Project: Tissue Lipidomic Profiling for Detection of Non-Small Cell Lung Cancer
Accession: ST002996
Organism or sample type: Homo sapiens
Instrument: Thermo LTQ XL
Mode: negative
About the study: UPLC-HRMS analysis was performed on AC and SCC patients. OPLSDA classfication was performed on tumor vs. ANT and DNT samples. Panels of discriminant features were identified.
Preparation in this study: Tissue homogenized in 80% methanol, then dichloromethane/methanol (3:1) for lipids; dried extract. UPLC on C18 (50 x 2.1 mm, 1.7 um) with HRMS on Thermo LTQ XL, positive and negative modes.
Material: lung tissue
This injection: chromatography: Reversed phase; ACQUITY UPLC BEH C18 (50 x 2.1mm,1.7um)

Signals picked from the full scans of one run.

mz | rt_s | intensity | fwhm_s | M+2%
112.9843 | 18 | 5.8e6 | 16 | -
404.1051 | 24 | 2.9e6 | 5 | -
295.0649 | 25 | 8.1e6 | 9 | -
455.1025 | 25 | 6.7e6 | 8 | -
217.0482 | 25 | 3.6e6 | 5 | -
727.4012 | 25 | 2.5e6 | 3 | -
549.1679 | 25 | 1.8e6 | 5 | -
273.0384 | 26 | 1.5e6 | 9 | -
248.9605 | 27 | 6.3e8 | 7 | 1
112.9843 | 27 | 1.1e8 | 9 | -
195.0246 | 27 | 7.3e7 | 8 | 1
154.9728 | 27 | 6.4e7 | 7 | -
152.9772 | 27 | 5.7e7 | 7 | -
330.0787 | 27 | 4.1e7 | 6 | -
264.9346 | 27 | 3.4e7 | 7 | 7
124.0062 | 27 | 1.2e7 | 9 | -
293.0494 | 27 | 1.0e7 | 8 | -
215.0325 | 27 | 9.5e6 | 7 | 37
146.0449 | 27 | 8.9e6 | 5 | -
357.0558 | 27 | 4.6e6 | 6 | -
377.0860 | 27 | 4.6e6 | 8 | 32
181.9653 | 27 | 4.4e6 | 8 | -
268.8011 | 27 | 4.1e6 | 6 | -
334.0762 | 27 | 3.8e6 | 8 | -
539.1392 | 27 | 3.2e6 | 7 | 31
400.9096 | 27 | 3.1e6 | 6 | -
305.0131 | 27 | 3.0e6 | 5 | -
259.9822 | 27 | 2.8e6 | 8 | -
266.8041 | 27 | 2.6e6 | 5 | -
270.7983 | 27 | 2.5e6 | 3 | -
238.9315 | 27 | 2.2e6 | 8 | -
284.7750 | 27 | 2.2e6 | 5 | -
204.9702 | 27 | 2.2e6 | 7 | -
226.9783 | 27 | 2.2e6 | 7 | -
296.8905 | 27 | 2.1e6 | 7 | -
228.9026 | 27 | 2.0e6 | 8 | -
282.7781 | 27 | 1.9e6 | 3 | -
150.8857 | 27 | 1.9e6 | 5 | -
288.8590 | 27 | 1.9e6 | 7 | -
210.8421 | 27 | 1.5e6 | 5 | -
293.0128 | 27 | 1.5e6 | 5 | -
141.0887 | 27 | 1.4e6 | 8 | -
323.0598 | 27 | 1.3e6 | 8 | -
298.8878 | 27 | 1.3e6 | 7 | -
283.9454 | 27 | 1.2e6 | 6 | -
384.9357 | 28 | 2.9e7 | 6 | -
180.9723 | 28 | 1.2e7 | 8 | -
520.9104 | 28 | 8.7e6 | 5 | -
170.9435 | 28 | 8.5e6 | 7 | -
210.9987 | 28 | 5.5e6 | 8 | -
536.8847 | 28 | 4.4e6 | 5 | -
145.0609 | 28 | 4.3e6 | 9 | -
168.9512 | 28 | 4.3e6 | 7 | -
128.0342 | 28 | 4.3e6 | 9 | -
225.9863 | 28 | 3.5e6 | 8 | -
172.9405 | 28 | 3.2e6 | 6 | -
151.0252 | 28 | 2.7e6 | 8 | -
204.0041 | 28 | 2.0e6 | 8 | -
167.0203 | 28 | 1.9e6 | 7 | -
170.9470 | 28 | 1.9e6 | 8 | -
183.9624 | 28 | 1.7e6 | 6 | -
282.0210 | 28 | 1.4e6 | 6 | -
287.0022 | 28 | 1.4e6 | 7 | -
218.8738 | 28 | 1.4e6 | 6 | -
135.0302 | 29 | 1.1e7 | 8 | 3
146.9821 | 29 | 6.2e6 | 6 | -
267.0737 | 29 | 3.0e6 | 8 | -
132.0291 | 29 | 2.8e6 | 8 | -
148.9791 | 29 | 2.3e6 | 6 | -
102.9555 | 29 | 2.2e6 | 8 | -
452.9233 | 29 | 2.1e6 | 6 | -
306.9195 | 29 | 2.0e6 | 8 | -
240.0100 | 29 | 2.0e6 | 10 | -
203.0202 | 29 | 1.4e6 | 8 | -
191.9943 | 29 | 1.4e6 | 9 | -
241.9605 | 29 | 1.3e6 | 7 | -
224.9991 | 30 | 2.8e7 | 8 | -
157.0109 | 30 | 6.8e6 | 7 | -
171.0631 | 30 | 4.0e6 | 7 | -
131.0115 | 30 | 3.9e6 | 6 | -
254.0259 | 30 | 3.3e6 | 8 | -
168.0270 | 30 | 3.1e6 | 9 | -
179.0554 | 30 | 2.8e6 | 10 | -
269.0881 | 30 | 2.3e6 | 8 | -
129.0158 | 30 | 2.1e6 | 7 | -
236.0152 | 30 | 1.9e6 | 9 | -
316.9482 | 30 | 1.8e6 | 9 | -
127.0365 | 30 | 1.8e6 | 9 | -
360.9747 | 30 | 1.7e6 | 7 | -
111.0188 | 30 | 1.5e6 | 8 | -
164.0709 | 30 | 1.4e6 | 9 | -
240.9731 | 30 | 1.4e6 | 7 | -
161.0447 | 30 | 1.2e6 | 9 | -
236.0211 | 30 | 1.2e6 | 6 | -
271.0048 | 30 | 1.1e6 | 8 | -
201.0376 | 32 | 4.2e6 | 8 | -
225.0615 | 32 | 3.7e6 | 10 | -
233.0852 | 32 | 2.4e6 | 8 | -
118.0498 | 32 | 1.5e6 | 11 | -
130.0862 | 32 | 1.4e6 | 10 | -
